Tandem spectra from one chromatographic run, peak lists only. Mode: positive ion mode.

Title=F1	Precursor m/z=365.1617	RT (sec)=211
mz | Relative
363.1669 | 100
363.2163 | 91
121.0620 | 88
277.0836 | 88
278.1424 | 88
193.1241 | 85
161.0998 | 76
237.0692 | 76
243.0890 | 76
303.1270 | 76
309.2260 | 71
117.0937 | 68
154.9587 | 68
160.9913 | 68
180.0042 | 68
105.0334 | 65
195.0697 | 65
281.0795 | 65
345.0904 | 65
201.0636 | 62
283.2037 | 62
293.1437 | 62

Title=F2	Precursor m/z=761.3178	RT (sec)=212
mz | Relative
181.0491 | 100
343.1032 | 37
401.1554 | 26
265.1088 | 20
217.0858 | 18
95.0481 | 16
315.0818 | 15
743.2670 | 15
235.0988 | 13
217.1210 | 12
205.0880 | 11
338.1115 | 11
354.1166 | 11
369.1306 | 10
403.1704 | 10
153.0551 | 10
257.1414 | 10
339.1945 | 10
107.0842 | 9
268.1540 | 9
277.0702 | 9
407.7341 | 9

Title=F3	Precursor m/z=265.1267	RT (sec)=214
mz | Relative
205.0862 | 100
173.0605 | 62
217.0861 | 48
190.0609 | 42
115.0536 | 33
206.0892 | 20
174.0641 | 19
145.0639 | 16
128.0620 | 15
102.0471 | 14
203.0694 | 14
218.0905 | 12
223.0942 | 11
116.0644 | 9
147.0444 | 9
155.0630 | 8
235.0969 | 8
117.0700 | 8
191.0675 | 8
127.0533 | 8
229.0678 | 7
157.0289 | 7

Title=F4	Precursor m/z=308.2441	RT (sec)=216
mz | Relative
136.0742 | 100
123.0660 | 77
192.1359 | 68
291.1981 | 62
122.0600 | 60
244.7940 | 55
293.1676 | 55
244.0541 | 53
107.0864 | 49
137.0978 | 49
145.0654 | 47
245.0398 | 47
272.1609 | 47
273.1792 | 47
113.0245 | 45
201.0749 | 45
280.1337 | 45
134.0587 | 43
197.1302 | 43
226.0864 | 43
247.0859 | 43
257.1982 | 43

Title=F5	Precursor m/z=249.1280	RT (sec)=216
mz | Relative
187.0749 | 100
230.1223 | 68
247.1288 | 66
201.0438 | 63
207.9530 | 63
236.1210 | 61
130.0640 | 59
218.0949 | 59
237.0967 | 59
167.1133 | 56
95.0831 | 51
174.0939 | 51
141.0912 | 49
197.0464 | 49
232.1810 | 49
247.0911 | 49
137.0559 | 46
231.1067 | 46
234.1119 | 46
238.1050 | 46
175.0632 | 44
232.0755 | 41

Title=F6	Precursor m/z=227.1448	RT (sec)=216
mz | Relative
163.1119 | 100
209.1174 | 58
181.1224 | 45
135.1158 | 39
210.1220 | 14
121.1001 | 13
145.0991 | 13
133.0999 | 13
164.1141 | 12
149.0607 | 9
99.0452 | 7
125.0607 | 6
105.0345 | 6
107.0493 | 6
95.0877 | 6
225.1030 | 5
136.1203 | 5
191.1077 | 5
93.9580 | 5
145.0654 | 4
189.1201 | 4
107.0834 | 4

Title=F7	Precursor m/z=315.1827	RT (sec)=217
mz | Relative
149.0600 | 100
133.0643 | 66
107.0497 | 62
105.0332 | 37
191.1056 | 14
105.0686 | 13
121.0634 | 11
192.1123 | 10
297.1660 | 10
134.0672 | 8
305.1487 | 8
109.0998 | 8
279.1649 | 7
249.1309 | 7
210.0255 | 7
149.1263 | 7
150.0610 | 7
205.1554 | 7
264.1093 | 7
281.0495 | 7
283.1855 | 7
297.0923 | 7

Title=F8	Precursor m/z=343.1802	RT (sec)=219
mz | Relative
163.0747 | 100
105.0338 | 51
164.0775 | 25
181.0493 | 22
309.1643 | 12
229.1550 | 12
289.1797 | 9
183.9982 | 9
137.0961 | 9
320.1315 | 8
153.0857 | 8
227.1209 | 8
122.0330 | 8
155.0732 | 8
165.1246 | 8
235.1382 | 8
311.1870 | 8
107.0392 | 8
235.0955 | 8
251.1088 | 8
286.0751 | 8
297.6923 | 8

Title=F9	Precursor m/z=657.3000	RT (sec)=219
mz | Relative
181.0498 | 100
343.1037 | 35
199.0642 | 12
284.0821 | 10
153.0578 | 8
182.0537 | 8
301.0901 | 8
133.0631 | 8
191.0692 | 7
325.0991 | 7
363.1575 | 6
321.1455 | 6
321.1523 | 6
514.5334 | 6
344.1040 | 5
464.2428 | 5
107.0503 | 5
387.1381 | 5
641.5441 | 5
221.1269 | 5
242.0732 | 5
519.0580 | 5

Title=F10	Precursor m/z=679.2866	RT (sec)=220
mz | Relative
365.1354 | 100
337.1032 | 55
366.1419 | 34
338.1001 | 19
337.1758 | 13
223.8050 | 11
363.8817 | 10
569.5242 | 10
513.7626 | 9
139.0336 | 9
257.1598 | 9
335.1706 | 9
336.9601 | 9
550.7252 | 9
105.0652 | 9
124.0888 | 9
149.0923 | 9
279.1096 | 9
297.8330 | 9
415.2486 | 9
514.6553 | 9
642.4813 | 9

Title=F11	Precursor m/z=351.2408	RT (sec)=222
mz | Relative
349.1965 | 100
349.1572 | 58
123.0433 | 15
251.1119 | 15
268.0662 | 15
233.0482 | 14
165.0888 | 14
171.1159 | 13
175.0764 | 13
213.0965 | 13
221.1180 | 13
228.1898 | 13
266.1813 | 13
278.2265 | 13
121.0335 | 13
172.1474 | 13
179.0264 | 13
185.1165 | 13
191.0994 | 13
251.1631 | 13
262.1225 | 13
271.0565 | 13

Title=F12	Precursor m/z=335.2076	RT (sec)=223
mz | Relative
150.0601 | 100
149.0594 | 93
265.1670 | 71
195.1030 | 53
105.0692 | 51
207.1393 | 49
277.1398 | 49
106.0397 | 47
131.0363 | 47
137.0582 | 47
151.0763 | 47
175.1396 | 47
187.1347 | 47
193.1389 | 47
203.1128 | 47
217.1211 | 47
281.1695 | 47
276.0717 | 44
197.0157 | 42
105.0326 | 40
333.1658 | 36
333.1389 | 31

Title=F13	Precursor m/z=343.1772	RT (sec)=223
mz | Relative
163.0760 | 100
105.0337 | 42
209.1530 | 13
327.1754 | 11
106.0374 | 11
153.0906 | 10
211.1709 | 9
307.1991 | 9
221.0737 | 8
309.2014 | 7
218.1331 | 6
322.1839 | 6
211.1305 | 6
332.1494 | 6
129.0026 | 6
148.9418 | 6
173.1297 | 6
209.1216 | 6
233.1454 | 6
273.1778 | 6
225.1455 | 6
304.9437 | 6

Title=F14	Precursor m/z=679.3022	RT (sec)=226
mz | Relative
365.1345 | 100
337.1040 | 49
366.1417 | 26
338.1092 | 16
131.0854 | 15
105.0712 | 12
367.1370 | 12
515.9686 | 10
103.0450 | 10
159.1147 | 10
316.7005 | 10
324.1856 | 10
363.2130 | 10
454.0093 | 10
130.0753 | 9
173.0931 | 9
456.5336 | 9
508.2877 | 9
139.0694 | 9
187.1047 | 9
233.0664 | 9
253.1800 | 9

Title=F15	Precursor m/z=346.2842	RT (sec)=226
mz | Relative
311.2200 | 100
211.1678 | 59
293.2085 | 44
193.1600 | 33
312.2270 | 26
163.0750 | 21
275.2003 | 21
149.0983 | 15
321.0986 | 15
105.0319 | 14
294.2113 | 14
185.1122 | 12
309.1664 | 12
151.1092 | 12
311.1814 | 12
155.1067 | 11
125.0652 | 10
106.0365 | 10
276.2467 | 10
131.0870 | 9
212.1734 | 9
242.2154 | 9

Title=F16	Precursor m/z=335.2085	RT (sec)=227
mz | Relative
149.0603 | 100
150.0628 | 78
333.1988 | 36
155.1068 | 35
333.1611 | 32
317.1674 | 29
275.1652 | 28
327.1097 | 28
262.1803 | 26
201.1339 | 24
241.1026 | 23
178.0566 | 22
282.0769 | 22
283.0562 | 22
133.9934 | 22
229.1098 | 22
237.1210 | 22
300.0846 | 22
150.0844 | 21
206.0733 | 21
299.1485 | 21
215.1362 | 20

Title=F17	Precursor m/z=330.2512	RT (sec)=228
mz | Relative
295.1894 | 100
149.0591 | 65
209.1170 | 41
105.0318 | 26
277.1780 | 17
209.1531 | 13
150.0617 | 12
210.1183 | 12
296.1933 | 11
168.0553 | 8
265.1150 | 8
313.2066 | 8
100.0456 | 8
266.2364 | 8
178.0819 | 7
181.1315 | 7
299.0763 | 7
106.0722 | 7
202.0938 | 7
269.0762 | 7
106.0415 | 7
119.0857 | 7

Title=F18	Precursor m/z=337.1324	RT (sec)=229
mz | Relative
335.1831 | 100
288.1570 | 15
309.2466 | 15
238.2337 | 14
303.1948 | 14
335.1429 | 14
149.0970 | 13
175.0748 | 13
227.1097 | 12
159.1145 | 12
144.0826 | 11
213.1082 | 11
237.2281 | 11
240.0848 | 11
173.1060 | 10
238.0404 | 10
168.0733 | 10
197.0183 | 10
239.0968 | 10
247.0199 | 10
277.1528 | 10
301.1395 | 10

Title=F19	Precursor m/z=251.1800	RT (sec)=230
mz | Relative
105.0318 | 100
233.1452 | 83
249.1519 | 70
98.0096 | 65
232.1050 | 61
235.1489 | 52
249.1122 | 52
95.0869 | 50
232.0717 | 50
233.1755 | 50
177.0921 | 48
101.0244 | 46
121.0203 | 46
163.1147 | 46
222.1124 | 46
123.0410 | 43
189.1281 | 43
129.0929 | 41
205.1580 | 41
234.1573 | 41
238.1293 | 41

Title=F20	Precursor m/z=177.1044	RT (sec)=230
mz | Relative
105.0335 | 100
147.0293 | 20
129.0219 | 15
123.0463 | 11
165.0435 | 8
133.1021 | 6
111.0418 | 5
135.1166 | 5
117.0397 | 5
119.0842 | 4
106.0350 | 4
175.1464 | 4
160.9903 | 4
163.1337 | 3

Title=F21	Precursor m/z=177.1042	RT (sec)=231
mz | Relative
105.0334 | 100
147.0292 | 33
129.0217 | 22
123.0457 | 18
106.0331 | 17
165.0464 | 10
170.0459 | 10
103.0722 | 10
116.9796 | 9
117.0720 | 9
122.0198 | 9
160.9962 | 9
115.0095 | 9
119.0835 | 9
116.9645 | 8
141.0203 | 8
105.0712 | 8
175.1531 | 8
124.0477 | 5

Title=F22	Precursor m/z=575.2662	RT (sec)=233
mz | Relative
337.1045 | 100
338.1056 | 39
261.1088 | 37
365.1386 | 10
262.1145 | 9
128.0626 | 6
361.1406 | 5
120.0816 | 5
376.1508 | 5
421.1850 | 5
525.2962 | 5
105.0732 | 5
137.8927 | 5
348.1145 | 5
495.3132 | 5
243.0764 | 5
113.1005 | 4
161.0971 | 4
229.1520 | 4
277.1265 | 4
119.0850 | 4
129.0749 | 4

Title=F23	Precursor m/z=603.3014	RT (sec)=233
mz | Relative
365.1354 | 100
261.1100 | 22
366.1389 | 19
366.0884 | 4
221.0838 | 4
479.2973 | 4
367.1424 | 4
370.2431 | 3
600.0588 | 3
247.1481 | 3
262.1514 | 3
243.1446 | 3
431.9565 | 3
444.7448 | 3
489.3044 | 3
505.1768 | 3
153.0916 | 3
232.1354 | 3
291.1656 | 3
483.1313 | 3
151.0115 | 3
201.0295 | 3

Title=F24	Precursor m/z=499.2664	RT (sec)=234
mz | Relative
261.1087 | 100
262.1141 | 24
337.1038 | 12
263.1127 | 8
497.2639 | 7
351.6552 | 7
260.7946 | 6
380.1837 | 6
193.0891 | 5
496.3063 | 5
135.0820 | 5
151.0799 | 5
450.2549 | 5
248.0085 | 5
425.3001 | 5
426.3218 | 5
113.0603 | 5
160.9912 | 5
246.0522 | 5
322.0518 | 5
408.6501 | 5
425.2672 | 5

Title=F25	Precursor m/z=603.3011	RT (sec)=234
mz | Relative
365.1343 | 100
366.1404 | 29
261.1126 | 25
367.1393 | 15
262.1143 | 14
341.9688 | 10
591.0481 | 10
215.0371 | 10
277.0835 | 9
488.2495 | 9
248.9237 | 9
487.2746 | 9
543.3353 | 9
379.1376 | 8
309.1105 | 8
417.6627 | 8
603.2951 | 8
211.1102 | 8
450.7191 | 8
407.2044 | 7
443.2826 | 7
113.0941 | 7

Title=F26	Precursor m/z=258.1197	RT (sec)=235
mz | Relative
163.0753 | 100
105.0335 | 56
239.1271 | 48
212.2057 | 28
208.0848 | 24
155.0824 | 20
141.1006 | 20
181.0647 | 20
217.0859 | 20
240.1096 | 20
147.1129 | 19
164.0779 | 19
240.1681 | 19
223.1361 | 18
256.0926 | 18
197.0128 | 17
243.1537 | 17
92.0005 | 16
175.1053 | 16
225.1521 | 16
143.0654 | 15
183.1092 | 15

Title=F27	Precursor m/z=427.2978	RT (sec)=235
mz | Relative
425.2498 | 100
409.2574 | 67
175.0738 | 65
163.1164 | 59
133.0997 | 49
151.1117 | 49
207.0793 | 49
233.0755 | 49
424.2675 | 49
125.0897 | 47
220.0755 | 47
221.1180 | 47
289.2315 | 47
311.2151 | 47
407.1363 | 47
105.0369 | 45
147.1008 | 45
179.1115 | 45
214.1313 | 45
221.0867 | 45
309.1629 | 45
311.0993 | 45

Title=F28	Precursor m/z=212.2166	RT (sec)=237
mz | Relative
105.0332 | 100
149.0577 | 83
129.0536 | 48
175.1447 | 42
150.0625 | 39
155.1423 | 35
97.0611 | 25
101.0604 | 24
127.0699 | 24
106.0365 | 22
111.0438 | 22
135.1190 | 22
119.0857 | 20
161.0996 | 20
90.9242 | 19
95.0869 | 19
147.0622 | 19
111.0796 | 18
140.0585 | 17
193.1250 | 17
197.1208 | 16

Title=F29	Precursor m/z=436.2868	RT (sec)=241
mz | Relative
434.2091 | 100
433.2083 | 62
401.2172 | 32
227.1300 | 31
231.1205 | 30
155.0695 | 26
245.1387 | 25
246.1473 | 17
111.0443 | 16
113.0590 | 16
156.0753 | 14
213.1130 | 13
434.2603 | 13
248.0963 | 12
359.1974 | 10
194.0934 | 10
402.2307 | 10
406.2542 | 10
367.1660 | 10
309.1350 | 9
399.2393 | 9
434.0585 | 9

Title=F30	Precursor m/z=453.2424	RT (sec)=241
mz | Relative
433.2075 | 100
434.2097 | 60
451.2601 | 22
435.2051 | 17
450.2351 | 15
261.1095 | 12
127.0738 | 10
389.1772 | 9
113.0587 | 7
101.0602 | 6
135.0775 | 6
195.0725 | 5
147.9171 | 5
338.1592 | 5
160.9921 | 5
287.0748 | 5
193.0229 | 5
292.1606 | 5
348.1443 | 5
329.1269 | 4
414.1634 | 4
217.1086 | 4

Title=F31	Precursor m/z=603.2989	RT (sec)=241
mz | Relative
365.1355 | 100
261.1119 | 25
366.1360 | 23
367.1407 | 9
483.2684 | 7
262.1087 | 6
363.1854 | 5
169.1087 | 5
160.9887 | 5
260.1208 | 5
348.3447 | 5
601.2543 | 5
117.0700 | 4
239.9857 | 4
332.1821 | 4
393.2273 | 4
600.0493 | 4
225.0023 | 4
264.1707 | 4
435.2649 | 4
463.7375 | 4
599.5388 | 4

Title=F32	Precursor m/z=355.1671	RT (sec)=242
mz | Relative
236.0818 | 100
258.0992 | 36
273.0681 | 10
105.0325 | 6
124.0400 | 6
155.0713 | 6
107.0884 | 5
145.0199 | 5
146.0633 | 5
167.1062 | 5
257.1630 | 5
197.0827 | 5
220.0874 | 5
235.2877 | 5
238.0866 | 5
209.1216 | 5
244.1255 | 5
149.0219 | 5
173.0879 | 5
209.1590 | 5
337.1896 | 5
167.0002 | 5

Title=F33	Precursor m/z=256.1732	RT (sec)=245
mz | Relative
163.0757 | 100
105.0334 | 21
164.0773 | 16
117.0910 | 16
239.1283 | 7
179.0005 | 5
165.0821 | 5
145.0667 | 4
123.0435 | 4
160.9902 | 4
215.0244 | 3
236.0853 | 3
240.1311 | 3
197.0810 | 2
207.0649 | 2
161.0088 | 2
227.0948 | 2
173.0486 | 2
181.0861 | 2
206.1218 | 2
209.1129 | 2
213.0357 | 2

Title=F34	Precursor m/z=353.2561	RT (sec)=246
mz | Relative
223.0797 | 100
351.2143 | 100
214.0557 | 94
125.1008 | 91
247.1183 | 88
191.0637 | 85
258.0948 | 82
117.0690 | 79
255.1675 | 79
199.1480 | 76
249.1403 | 76
215.0692 | 73
289.1064 | 73
231.1096 | 70
236.1668 | 70
273.1819 | 70
290.2062 | 70
247.0763 | 67
259.2044 | 67
263.1633 | 67
325.1045 | 67
337.1653 | 67

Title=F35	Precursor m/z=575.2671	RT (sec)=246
mz | Relative
337.1038 | 100
261.1099 | 55
338.1083 | 35
575.2612 | 13
262.1166 | 10
573.3016 | 9
209.1572 | 8
365.1309 | 8
263.1158 | 6
339.1134 | 6
93.0697 | 6
338.9567 | 6
452.0625 | 6
137.0628 | 5
360.0947 | 5
377.2181 | 5
111.9762 | 5
121.1035 | 5
268.0792 | 5
303.1823 | 5
337.8557 | 5
414.1754 | 5

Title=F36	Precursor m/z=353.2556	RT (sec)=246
mz | Relative
351.2103 | 100
316.2018 | 25
171.0821 | 21
351.1782 | 19
275.2299 | 18
181.1263 | 17
114.1093 | 17
289.1079 | 17
335.2236 | 17
338.1227 | 17
115.0394 | 16
301.2277 | 16
171.1003 | 15
218.8620 | 15
219.1356 | 15
127.1148 | 15
128.1121 | 15
149.1300 | 15
291.0978 | 15
310.2933 | 15
203.0618 | 14
217.1621 | 14

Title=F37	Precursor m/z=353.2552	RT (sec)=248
mz | Relative
351.2180 | 100
177.1319 | 31
179.0051 | 31
131.0875 | 29
233.0998 | 29
351.2552 | 27
166.0893 | 26
226.1012 | 26
237.1548 | 26
111.0461 | 25
223.1332 | 25
167.0439 | 24
179.0716 | 24
211.1363 | 24
313.0770 | 24
334.2364 | 24
110.9770 | 23
134.1017 | 23
175.1133 | 23
189.1283 | 23
315.1279 | 23
323.1018 | 23

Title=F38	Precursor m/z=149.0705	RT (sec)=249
mz | Relative
105.0325 | 100
106.0347 | 32
145.0246 | 20
107.0867 | 19
95.8582 | 18
130.0141 | 17
131.0841 | 17

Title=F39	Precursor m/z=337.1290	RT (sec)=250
mz | Relative
335.2188 | 100
155.1121 | 33
297.1504 | 32
331.8631 | 32
267.0448 | 31
115.0670 | 30
195.0640 | 28
225.1006 | 26
146.0584 | 24
148.1226 | 24
255.0785 | 24
261.1411 | 24
207.1422 | 23
241.1644 | 23
283.1968 | 22
321.2280 | 22
105.0335 | 21

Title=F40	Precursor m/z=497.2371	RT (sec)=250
mz | Relative
261.1101 | 100
262.1074 | 14
137.0590 | 11
337.1056 | 11
261.1575 | 9
210.1118 | 9
105.0345 | 8
133.0606 | 8
203.1042 | 8
390.1537 | 8
123.0830 | 8
163.0183 | 7
195.1362 | 7
160.9911 | 7
288.1301 | 7
305.0269 | 7
367.2039 | 7
438.1720 | 7
181.1289 | 7
263.1085 | 7
369.2032 | 7
408.2401 | 7

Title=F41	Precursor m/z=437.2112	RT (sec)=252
mz | Relative
377.1566 | 100
435.2726 | 60
317.1343 | 24
378.1577 | 22
133.0973 | 19
435.2347 | 17
105.0724 | 11
226.0860 | 11
435.1557 | 10
283.1532 | 9
379.1628 | 8
235.1092 | 8
260.1270 | 8
383.1668 | 8
189.1264 | 7
111.0879 | 7
249.1493 | 7
269.1088 | 7
310.1635 | 7
434.2571 | 7
173.1401 | 7
339.2128 | 7

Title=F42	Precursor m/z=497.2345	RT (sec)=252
mz | Relative
261.1079 | 100
262.1158 | 28
259.0935 | 22
107.0883 | 10
337.1047 | 10
124.0532 | 8
92.9948 | 7
95.0442 | 7
97.1003 | 7
175.1184 | 7
177.1265 | 7
230.7741 | 7
351.2063 | 7
437.1750 | 7
159.1296 | 7
260.0934 | 7
293.0992 | 7
96.0510 | 7
295.1433 | 7
341.0831 | 7
443.2908 | 7
78.1033 | 6

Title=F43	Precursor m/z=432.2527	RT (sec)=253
mz | Relative
235.1337 | 100
295.1553 | 42
227.1272 | 29
236.1349 | 24
415.2285 | 14
91.0569 | 14
105.0691 | 12
296.1591 | 12
155.1046 | 10
133.0698 | 10
175.1083 | 9
222.0058 | 9
171.0976 | 9
246.1395 | 9
131.0899 | 8
179.0901 | 8
397.2281 | 8
429.2043 | 8
430.2429 | 8
160.0817 | 8
192.0791 | 8
232.0869 | 8

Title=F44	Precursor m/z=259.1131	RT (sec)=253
mz | Relative
164.0812 | 100
141.0935 | 78
105.0304 | 67
175.0895 | 62
187.1590 | 62
222.1523 | 62
113.0647 | 58
249.0920 | 58
137.0604 | 53
160.1345 | 53
165.0785 | 53
166.0636 | 53
209.1560 | 51
139.0696 | 49
147.0839 | 49
157.0197 | 49
160.9911 | 49
179.1753 | 49
202.8435 | 49
228.0576 | 47
238.0926 | 47
119.0857 | 44

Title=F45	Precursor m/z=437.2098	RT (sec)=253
mz | Relative
377.1574 | 100
435.2711 | 76
246.1393 | 60
435.2324 | 52
378.1671 | 41
295.1570 | 36
119.0857 | 34
247.1402 | 33
398.2241 | 33
435.1854 | 32
160.0791 | 26
373.0105 | 25
399.2393 | 25
319.1643 | 24
146.0728 | 23
153.0905 | 23
235.2112 | 23
305.1310 | 23
315.0536 | 23
317.1453 | 23
115.9539 | 22
107.0492 | 21

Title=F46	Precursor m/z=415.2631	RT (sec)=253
mz | Relative
171.1017 | 100
397.2188 | 98
227.1267 | 87
235.1374 | 52
125.0936 | 38
189.1105 | 38
153.0906 | 32
228.1308 | 32
107.0889 | 30
176.1171 | 26
317.0897 | 23
151.1092 | 22
215.0195 | 22
243.0648 | 22
111.0858 | 21
126.0990 | 21
203.0560 | 21
261.0707 | 21
127.0789 | 20
175.1079 | 20
190.1138 | 20
333.6512 | 20

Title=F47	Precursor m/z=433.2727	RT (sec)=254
mz | Relative
245.1384 | 100
227.1278 | 69
415.2322 | 50
397.2216 | 23
246.1425 | 22
416.2357 | 19
228.1284 | 12
171.1007 | 12
189.1113 | 9
398.2256 | 9
417.2392 | 6
125.0943 | 6
235.1324 | 6
107.0835 | 5
247.1470 | 4
431.2436 | 2
109.1018 | 2
329.2025 | 2
418.2560 | 2
172.1014 | 2
303.0576 | 2
153.0905 | 2

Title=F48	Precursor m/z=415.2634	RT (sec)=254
mz | Relative
227.1281 | 100
171.1023 | 78
397.2212 | 74
189.1116 | 54
125.0935 | 45
228.1290 | 39
261.1118 | 29
143.1073 | 26
172.1083 | 24
107.0850 | 22
277.2093 | 21
97.1021 | 19
201.1368 | 15
209.1158 | 15
306.1219 | 15
307.1594 | 15
183.1146 | 14
184.1384 | 14
233.0573 | 14
109.0670 | 14
147.9824 | 14
175.2080 | 14

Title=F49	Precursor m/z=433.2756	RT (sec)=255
mz | Relative
245.1373 | 100
415.2326 | 74
227.1284 | 52
397.2213 | 48
189.1127 | 16
171.1032 | 15
246.1470 | 15
125.0982 | 15
228.1336 | 15
416.2371 | 13
398.2252 | 11
431.1969 | 11
417.2359 | 9
247.1414 | 8
97.1009 | 7
235.1382 | 7
223.1539 | 7
107.0827 | 7
239.1248 | 6
229.1369 | 5
177.0869 | 5
268.0857 | 5

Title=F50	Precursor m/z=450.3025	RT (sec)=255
mz | Relative
245.1380 | 100
415.2340 | 57
227.1282 | 42
246.1414 | 24
233.0810 | 24
416.2431 | 21
397.2188 | 18
228.1302 | 16
125.0999 | 13
433.2427 | 11
348.1108 | 11
398.2279 | 11
241.1449 | 10
260.1047 | 10
447.2685 | 10
97.1013 | 9
189.1154 | 9
443.7935 | 9
117.0678 | 8
126.0991 | 8
210.0542 | 8
221.1446 | 8

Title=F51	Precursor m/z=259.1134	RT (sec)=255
mz | Relative
198.1420 | 100
113.0244 | 96
127.1036 | 93
183.0877 | 93
117.0872 | 85
207.1365 | 85
212.2066 | 85
215.0634 | 85
211.1073 | 81
218.0743 | 81
239.2323 | 81
218.7884 | 78
141.0723 | 74
163.0746 | 74
228.0637 | 74
229.1069 | 74
241.0595 | 74
247.1107 | 74
139.0814 | 70
173.0199 | 70
179.0370 | 70

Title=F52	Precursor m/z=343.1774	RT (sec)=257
mz | Relative
163.0750 | 100
105.0324 | 45
164.0765 | 37
106.0364 | 16
258.1745 | 11
306.1599 | 11
95.0171 | 10
163.1300 | 10
189.1281 | 10
214.0753 | 10
249.1840 | 10
326.1933 | 10
236.1055 | 9
153.0958 | 9
239.2106 | 9
261.1028 | 9
297.0988 | 9
299.1243 | 9
307.2429 | 9
183.1387 | 9
189.1035 | 9
209.0828 | 9

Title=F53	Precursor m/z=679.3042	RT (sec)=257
mz | Relative
365.1335 | 100
337.1068 | 51
366.1367 | 31
338.1031 | 13
157.0994 | 12
321.3929 | 10
471.1902 | 10
377.1732 | 10
464.6967 | 10
123.0807 | 9
125.0829 | 9
333.2009 | 9
556.6478 | 9
393.7238 | 8
419.7537 | 8
466.1895 | 8
105.0345 | 8
211.1245 | 8
557.3376 | 8
147.0742 | 8
313.1787 | 8
336.2420 | 8

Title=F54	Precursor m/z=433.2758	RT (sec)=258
mz | Relative
415.2299 | 100
227.1272 | 87
245.1389 | 68
397.2209 | 50
416.2387 | 30
228.1302 | 20
246.1444 | 12
171.1004 | 12
417.2395 | 11
125.0969 | 8
398.2218 | 5
143.1058 | 5
431.2319 | 4
189.1105 | 4
107.0835 | 4
185.0704 | 4
399.2265 | 4
265.1085 | 3
91.0493 | 3
101.0964 | 3
203.0673 | 3
97.1005 | 3

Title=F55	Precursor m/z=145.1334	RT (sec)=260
mz | Relative
103.0752 | 100
117.0901 | 59
109.1013 | 40
115.0757 | 31
104.0778 | 18
124.9950 | 12
125.0963 | 11
128.1143 | 10
121.9539 | 10
77.0578 | 9
118.0973 | 8
125.9674 | 8
126.1013 | 8
127.1170 | 8

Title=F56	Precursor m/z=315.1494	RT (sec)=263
mz | Relative
149.0598 | 100
105.0337 | 35
150.0612 | 27
189.1164 | 12
295.2306 | 10
115.0094 | 8
217.1150 | 8
233.1208 | 8
251.1936 | 8
256.0097 | 8
106.0377 | 7
219.0824 | 7
278.2539 | 7
313.1998 | 7
109.0973 | 6
143.1081 | 6
157.0856 | 6
235.1410 | 6
259.1722 | 6
280.2198 | 6
173.1243 | 6
175.1081 | 6

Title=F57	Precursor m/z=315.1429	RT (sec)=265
mz | Relative
149.0603 | 100
105.0328 | 27
150.0658 | 18
249.2265 | 8
129.0929 | 5
163.1122 | 5
211.0668 | 5
218.1036 | 5
289.1570 | 5
106.0374 | 5
155.1071 | 5
151.0677 | 5
271.2004 | 5
157.0820 | 4
199.0666 | 4
212.1978 | 4
279.1866 | 4
233.0572 | 4
243.1818 | 4
277.1728 | 4
291.0909 | 4
299.2758 | 4

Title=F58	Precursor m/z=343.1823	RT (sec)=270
mz | Relative
163.0749 | 100
105.0330 | 84
164.0791 | 23
298.1006 | 9
265.0860 | 9
286.1860 | 9
106.0375 | 9
155.1060 | 8
205.1610 | 8
143.0844 | 8
291.1418 | 8
116.9990 | 7
192.0654 | 7
249.1842 | 7
266.0872 | 7
125.0963 | 7
134.8280 | 7
177.1319 | 7
189.1173 | 7
189.1611 | 7
252.1117 | 7
279.2074 | 7

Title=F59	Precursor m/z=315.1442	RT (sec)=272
mz | Relative
149.0601 | 100
279.1928 | 32
105.0328 | 25
106.0359 | 14
277.2147 | 14
150.0640 | 13
103.0551 | 11
179.0024 | 10
121.1013 | 10
150.1404 | 10
255.1484 | 10
279.2356 | 10
297.1195 | 10
105.0712 | 9
175.0711 | 9
251.1938 | 9
213.0677 | 8
295.2238 | 8
115.0756 | 8
149.1213 | 8
177.1636 | 8
313.1613 | 8

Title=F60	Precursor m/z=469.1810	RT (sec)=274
mz | Relative
261.1086 | 100
135.0844 | 67
293.2117 | 42
435.2814 | 40
199.0387 | 37
203.1128 | 36
359.8759 | 34
121.1079 | 33
271.0892 | 33
131.0887 | 32
207.0107 | 32
439.2146 | 32
199.0639 | 30
257.1151 | 30
317.2032 | 30
417.2584 | 30
450.2565 | 30
450.3014 | 30
451.2259 | 30
152.0223 | 29
326.2223 | 29
189.1611 | 27

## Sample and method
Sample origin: Homo sapiens
MS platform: maXis
Study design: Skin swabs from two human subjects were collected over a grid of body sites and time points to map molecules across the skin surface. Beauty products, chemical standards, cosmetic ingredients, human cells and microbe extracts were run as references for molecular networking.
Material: skin swab
Title: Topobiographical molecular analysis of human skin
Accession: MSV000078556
